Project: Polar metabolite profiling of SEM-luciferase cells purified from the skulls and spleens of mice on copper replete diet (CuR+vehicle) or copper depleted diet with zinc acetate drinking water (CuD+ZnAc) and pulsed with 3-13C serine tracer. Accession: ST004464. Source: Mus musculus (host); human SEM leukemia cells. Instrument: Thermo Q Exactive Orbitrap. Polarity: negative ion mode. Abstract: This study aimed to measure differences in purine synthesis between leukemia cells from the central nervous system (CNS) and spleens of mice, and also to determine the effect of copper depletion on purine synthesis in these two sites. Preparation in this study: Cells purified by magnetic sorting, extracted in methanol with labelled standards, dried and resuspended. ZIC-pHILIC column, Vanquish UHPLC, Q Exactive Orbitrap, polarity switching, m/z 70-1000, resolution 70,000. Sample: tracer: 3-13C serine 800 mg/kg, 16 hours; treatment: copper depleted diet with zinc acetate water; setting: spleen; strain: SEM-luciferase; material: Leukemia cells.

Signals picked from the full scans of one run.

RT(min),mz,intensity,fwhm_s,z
1.78,94.753,6.9e5,24,-
1.78,179.018,6.6e5,18,-
1.78,279.161,6.2e5,8,-
1.78,284.260,5.5e5,13,-
1.78,289.024,5.4e5,12,-
1.78,182.028,5.3e5,18,-
1.78,91.717,4.9e5,18,-
1.78,812.548,4.7e5,15,-
1.78,230.995,4.4e5,15,-
1.78,765.533,3.8e5,10,-
1.78,150.015,3.7e5,20,-
1.78,312.291,3.2e5,9,-
1.80,485.993,2.6e6,28,1
1.80,251.096,2.3e6,8,-
1.80,276.988,2.3e6,25,-
1.80,180.013,2.2e6,24,-
1.80,224.003,1.7e6,24,-
1.80,750.550,1.3e6,13,-
1.80,818.560,1.2e6,17,1
1.80,212.003,1.1e6,26,-
1.80,239.129,1.1e6,25,-
1.80,426.989,1.0e6,18,-
1.80,410.979,9.4e5,21,-
1.80,815.033,9.1e5,9,-
1.80,151.981,8.8e5,15,-
1.80,787.538,8.6e5,13,-
1.80,722.517,8.1e5,25,1
1.80,409.985,7.2e5,20,-
1.80,388.062,7.1e5,21,-
1.80,241.181,6.4e5,25,-
1.80,868.576,5.7e5,29,-
1.80,253.218,5.4e5,23,-
1.80,236.106,5.1e5,29,-
1.80,195.139,5.0e5,21,-
1.80,804.581,4.5e5,10,-
1.80,763.209,4.5e5,18,-
1.80,316.012,4.4e5,22,-
1.80,857.526,3.2e5,12,-
1.80,739.515,3.2e5,9,-
1.82,248.080,2.8e6,23,-
1.82,868.988,1.2e6,20,-
1.82,94.114,1.1e6,18,-
1.82,842.562,9.3e5,23,1
1.82,846.593,8.4e5,21,1
1.82,798.253,6.7e5,15,-
1.82,832.989,6.7e5,7,-
1.82,283.192,5.8e5,27,-
1.82,228.205,5.7e5,24,-
1.82,423.227,5.5e5,20,-
1.82,214.001,5.1e5,23,-
1.82,522.954,4.7e5,27,-
1.82,353.975,4.6e5,13,-
1.82,193.160,4.2e5,13,-
1.82,94.226,4.0e5,14,-
1.82,343.968,3.6e5,12,-
1.82,397.227,3.2e5,14,-
1.84,455.973,1.4e6,23,-
1.84,241.218,8.9e5,22,-
1.84,764.529,6.2e5,25,-
1.84,227.166,6.0e5,29,-
1.84,353.201,4.8e5,13,-
1.84,845.581,4.3e5,10,-
1.84,209.086,3.3e5,6,-
1.86,507.983,8.6e5,20,-
1.86,243.197,5.6e5,25,-
1.86,221.155,5.2e5,36,-
1.86,273.128,3.8e5,20,-
1.86,325.169,3.2e5,6,-
1.86,373.993,3.2e5,12,-
1.88,167.005,2.0e6,79,-
1.88,456.941,1.1e6,28,-
1.88,248.582,9.3e5,22,-
1.88,226.028,8.5e5,12,-
1.88,277.145,5.6e5,24,-
1.88,172.143,3.7e5,7,-
1.88,244.018,3.5e5,15,-
1.88,229.987,3.4e5,10,-
1.89,393.023,2.6e6,18,-
1.89,420.034,1.9e6,23,1
1.89,181.992,1.7e6,5,-
1.89,375.250,1.6e6,17,-
1.89,135.030,1.5e6,8,-
1.89,123.999,1.4e6,29,-
1.89,379.040,1.2e6,15,-
1.89,132.057,1.1e6,6,-
1.89,366.983,8.4e5,20,-
1.89,171.067,6.7e5,3,-
1.89,299.260,5.9e5,22,-
1.89,336.013,5.6e5,13,-
1.89,308.991,5.2e5,22,-
1.89,314.951,4.6e5,16,-
1.89,313.239,4.4e5,35,-
1.89,352.323,4.3e5,64,-
1.89,135.986,4.1e5,21,-
1.89,257.213,4.1e5,10,-
1.89,108.004,3.8e5,16,-
1.89,199.983,3.2e5,7,-
1.91,340.204,2.3e6,121,-
1.91,269.213,1.6e6,20,-
1.91,503.974,1.6e6,13,1
1.91,271.228,1.1e6,22,-
1.91,749.194,9.2e5,15,-
1.91,290.991,7.8e5,15,-
1.91,575.996,7.7e5,14,-
1.91,213.186,7.4e5,29,-
1.91,639.902,6.9e5,17,-
1.91,341.197,6.7e5,44,-
1.91,551.958,6.7e5,13,-
1.91,748.533,6.5e5,21,-
1.91,422.766,5.8e5,23,-
1.91,423.235,5.8e5,14,-
1.91,351.005,5.0e5,17,-
1.91,335.224,4.8e5,12,-
1.91,233.155,4.7e5,21,-
1.91,577.994,4.1e5,8,-
1.91,237.483,3.0e5,7,-
1.91,133.015,2.1e5,8,-
1.93,349.978,2.9e6,12,-
1.93,350.017,1.5e6,23,-
1.93,83.025,1.2e6,43,-
1.93,251.483,9.5e5,13,-
1.93,363.979,8.3e5,22,-
1.93,482.256,7.2e5,17,-
1.93,394.008,7.0e5,26,-
1.93,257.990,6.3e5,22,-
1.93,738.511,5.2e5,27,-
1.93,378.811,5.0e5,16,-
1.93,499.101,4.6e5,18,-
1.93,112.988,4.6e5,13,-
1.93,299.150,4.3e5,23,-
1.93,334.972,3.7e5,13,-
1.93,243.161,3.2e5,6,-
1.95,249.150,8.2e5,25,-
1.95,285.208,6.6e5,27,-
1.95,225.011,4.9e5,22,-
1.95,156.001,4.4e5,23,-
1.95,315.198,3.9e5,15,-
1.95,154.994,3.8e5,21,-
1.95,111.020,3.2e5,9,-
1.97,352.972,2.4e6,22,-
1.97,498.291,1.4e6,16,1
1.97,352.982,1.3e6,22,-
1.97,365.990,1.2e6,23,-
1.97,332.975,9.6e5,14,-
1.97,226.009,8.3e5,24,-
1.97,123.015,7.5e5,28,-
1.97,735.176,7.2e5,17,-
1.97,236.484,5.1e5,12,-
1.97,845.580,4.6e5,16,-
1.97,139.938,3.7e5,31,-
1.99,350.985,2.2e6,20,-
1.99,199.171,1.5e6,30,1
1.99,427.000,1.4e6,10,-
1.99,226.007,1.1e6,25,-
1.99,277.181,1.1e6,26,-
1.99,591.945,7.0e5,14,-
1.99,269.140,6.6e5,27,-
1.99,81.046,6.0e5,61,-
1.99,154.997,4.7e5,24,-
1.99,201.150,3.3e5,24,-
2.01,80.965,2.5e6,72,-
2.01,260.993,1.7e6,22,-
2.01,423.022,1.5e6,13,-
2.01,185.969,1.4e6,31,-
2.01,354.963,1.2e6,14,-
2.01,228.023,1.2e6,22,-
2.01,382.999,9.7e5,20,-
2.01,223.134,7.0e5,29,-
2.01,319.229,6.6e5,20,-
2.01,255.197,5.8e5,12,-
2.01,229.181,5.8e5,14,-
2.01,389.129,5.7e5,16,-
2.01,213.150,5.5e5,30,-
2.01,132.868,5.1e5,10,-
2.01,262.065,4.9e5,10,-
2.01,215.166,4.7e5,23,-
2.01,225.150,4.6e5,16,-
2.01,257.176,4.4e5,16,-
2.01,154.985,3.8e5,21,-
2.01,848.604,3.6e5,9,-
2.01,321.209,2.8e5,7,-
2.01,723.522,2.6e5,9,-
2.03,171.139,3.0e6,24,-
2.03,297.244,7.9e5,33,-
2.03,413.065,7.6e5,10,-
2.03,209.155,5.3e5,25,-
2.03,763.566,4.9e5,21,-
2.03,366.064,4.9e5,10,-
2.03,318.968,4.9e5,13,-
2.03,322.074,4.6e5,16,-
2.03,239.060,4.2e5,22,-
2.03,183.139,3.7e5,12,-
2.05,448.309,1.1e6,16,-
2.05,185.155,7.5e5,23,-
2.05,293.140,5.3e5,27,-
2.05,376.974,4.8e5,17,-
2.05,227.017,4.5e5,13,-
2.05,508.975,4.3e5,12,-
2.05,195.070,3.4e5,8,-
2.05,270.216,3.1e5,21,-
2.05,152.985,3.1e5,23,-
2.05,365.996,3.0e5,15,-
2.05,247.171,2.8e5,8,-
2.07,457.055,2.5e6,13,1
2.07,212.012,1.4e6,12,-
2.07,356.960,4.7e5,12,-
2.07,129.031,4.5e5,50,-
2.07,227.129,3.8e5,13,-
2.07,556.328,3.7e5,6,-
2.07,410.998,3.7e5,7,-
2.07,351.013,3.6e5,18,-
2.07,351.219,3.5e5,10,-
2.07,123.902,3.4e5,32,-
2.07,362.959,3.3e5,5,-
2.07,449.050,2.9e5,12,-
2.07,421.228,2.8e5,9,-
2.07,219.176,2.7e5,13,-
2.07,325.168,2.7e5,15,-
2.07,94.993,1.8e5,8,-
2.09,185.119,6.8e5,12,-
2.09,177.093,4.3e5,18,-
2.09,332.985,3.9e5,15,-
2.09,213.114,3.5e5,17,-
2.09,181.054,3.3e5,10,-
2.09,394.985,3.0e5,14,-
2.09,333.208,3.0e5,7,-
2.09,170.119,2.5e5,32,-
2.09,125.900,2.5e5,9,-
2.11,274.003,2.4e6,21,-
2.11,221.082,1.4e6,49,-
2.11,211.134,6.0e5,14,-
2.11,170.986,5.8e5,12,-
2.11,253.145,5.6e5,24,-
2.11,270.208,5.2e5,18,-
2.11,517.990,3.7e5,7,-
2.11,228.932,3.5e5,28,-
2.11,124.052,2.6e5,6,-
2.11,212.166,2.5e5,12,-
2.11,350.308,2.4e5,15,-
2.13,228.161,3.1e6,12,1
2.13,197.997,9.8e5,9,-
2.13,318.986,9.7e5,8,-
2.13,438.993,7.1e5,27,-
2.13,150.020,5.7e5,10,-
2.13,199.134,5.7e5,22,-
2.13,187.134,5.1e5,24,-
2.13,214.010,5.0e5,13,-
2.13,214.019,4.4e5,9,-
2.13,213.016,4.4e5,6,-
2.13,167.039,4.4e5,17,-
2.13,260.494,4.2e5,9,-
2.13,184.017,4.1e5,9,-
2.13,141.092,3.6e5,10,-
2.13,199.994,3.6e5,10,-
2.13,235.122,3.5e5,29,-
2.13,743.546,3.3e5,6,-
2.13,214.182,3.0e5,10,-
2.13,257.140,2.9e5,12,-
2.13,229.959,2.8e5,12,-
2.13,299.187,2.2e5,10,-
2.13,173.010,2.1e5,31,-
2.13,305.977,1.9e5,6,-
2.14,393.982,1.2e6,10,-
2.14,443.039,5.3e5,9,-
2.14,297.896,5.2e5,9,-
2.14,188.940,5.0e5,27,-
2.14,130.931,5.0e5,85,-
2.14,561.971,4.9e5,9,-
2.14,159.103,4.7e5,36,-
2.14,237.077,4.1e5,17,-
2.14,297.171,4.1e5,14,-
2.14,323.169,3.1e5,7,-
2.14,582.343,2.8e5,5,-
2.14,261.492,2.8e5,6,-
2.14,167.108,2.7e5,8,-
2.14,155.072,2.1e5,21,-
2.14,321.986,1.9e5,5,-
2.16,115.077,2.8e6,3,-
2.16,171.103,2.1e6,12,-
2.16,165.041,2.0e6,13,-
2.16,295.899,1.7e6,8,-
2.16,201.114,5.6e5,27,-
2.16,321.002,5.4e5,37,-
2.16,209.009,4.3e5,10,-
2.16,217.043,4.1e5,13,-
2.16,373.131,3.7e5,12,-
2.16,819.564,3.4e5,29,-
2.16,227.185,3.3e5,9,-
2.16,751.554,3.1e5,12,-
2.16,197.155,2.5e5,12,-
2.16,166.041,2.5e5,5,-
2.16,168.008,1.9e5,9,-
2.18,214.145,1.3e6,8,-
2.18,163.077,9.4e5,15,-
2.18,241.145,5.7e5,23,-
2.18,182.038,5.4e5,8,-
2.18,165.020,4.5e5,45,-
2.18,167.018,4.0e5,18,-
2.18,215.129,3.6e5,15,-
2.18,341.282,3.5e5,16,-
2.18,256.156,3.2e5,20,-
2.18,229.145,3.0e5,32,-
2.20,207.013,1.1e6,16,-
2.20,173.119,1.0e6,16,-
2.20,157.087,1.0e6,14,-
2.20,243.161,7.9e5,7,-
2.20,183.103,7.0e5,10,-
2.20,515.982,5.2e5,9,-
2.20,302.991,5.0e5,8,-
2.20,145.087,4.9e5,18,-
2.20,352.323,4.6e5,18,-
2.20,421.018,4.2e5,10,-
2.20,127.077,2.6e5,13,-
2.22,237.125,4.4e5,103,-
2.22,75.009,4.0e5,58,-
2.22,199.098,3.9e5,31,-
2.22,153.979,2.6e5,14,-
2.22,243.124,2.5e5,10,-
2.22,112.987,2.2e5,14,-
2.22,229.109,1.8e5,8,-
2.24,138.986,2.5e6,5,-
2.24,132.057,2.5e6,8,-
2.24,135.030,1.7e6,59,-
2.24,210.041,1.5e6,5,-
2.24,153.023,1.1e6,13,-
2.24,96.960,5.8e5,6,-
2.24,135.057,5.5e5,13,-
2.24,429.024,4.7e5,14,-
2.24,213.982,4.5e5,18,-
2.24,185.987,4.2e5,16,-
2.24,169.099,3.5e5,8,-
2.24,135.971,3.3e5,14,-
2.24,135.045,3.1e5,31,-
2.24,137.061,2.9e5,8,-
2.24,459.328,2.7e5,36,-
2.24,139.976,2.7e5,35,-
2.24,206.028,2.3e5,7,-
2.24,142.981,2.2e5,13,-
2.26,122.007,2.9e6,9,-
2.26,197.013,2.4e6,10,-
2.26,279.993,1.9e6,13,1
2.26,80.012,8.6e5,160,-
2.26,199.010,7.7e5,10,-
2.26,125.988,7.7e5,9,-
2.26,176.036,6.0e5,13,-
2.26,423.966,5.1e5,7,-
2.26,623.983,3.9e5,9,-
2.26,99.020,1.9e5,20,-
2.28,143.980,2.2e6,8,-
2.28,128.993,1.0e6,12,-
2.28,704.001,7.1e5,8,-
2.28,197.083,4.3e5,21,-
2.28,452.970,4.0e5,18,-
2.28,191.020,3.1e5,28,-
2.28,199.077,3.0e5,12,-
2.28,275.014,2.2e5,9,-
2.28,222.015,2.0e5,10,-
2.30,142.986,3.9e5,15,-
2.30,668.970,3.1e5,28,-
2.32,182.047,3.7e5,10,-
2.32,149.993,3.4e5,31,-
2.32,232.024,2.3e5,5,-
2.32,871.596,2.1e5,14,-
2.34,179.072,3.3e5,21,-
2.34,350.960,1.8e5,8,-
2.36,468.954,1.4e6,29,-
2.36,407.003,1.4e6,20,-
2.36,370.974,4.9e5,23,-
2.36,350.986,3.9e5,6,-
2.38,382.986,5.2e5,12,-
2.38,111.020,4.8e5,17,-
2.38,74.025,4.2e5,30,-
2.38,213.964,3.8e5,7,-
2.38,383.978,3.7e5,8,-
2.38,213.013,3.1e5,5,-
2.38,71.889,2.6e5,27,-
2.38,847.596,2.6e5,18,-
2.38,191.005,2.3e5,7,-
2.39,121.052,2.7e6,8,-
2.39,157.052,2.4e6,5,-
2.39,131.037,2.2e6,7,-
2.39,171.068,2.1e6,3,-
2.39,109.041,2.0e6,5,-
2.39,175.063,1.8e6,10,-
2.39,209.003,1.4e6,5,-
2.39,182.987,1.0e6,10,-
2.39,187.063,9.9e5,6,-
2.39,120.057,9.7e5,8,-
2.39,201.078,7.7e5,6,-
2.39,124.052,7.5e5,13,-
2.39,173.083,7.2e5,9,-
2.39,241.085,6.5e5,22,-
2.39,185.083,6.0e5,27,-
2.39,389.987,4.8e5,14,-
2.39,121.041,4.0e5,7,-
2.39,131.072,3.6e5,23,-
2.39,203.094,3.5e5,13,-
2.39,110.036,3.3e5,6,-
2.39,176.029,2.8e5,13,-
2.41,178.984,1.4e6,20,-
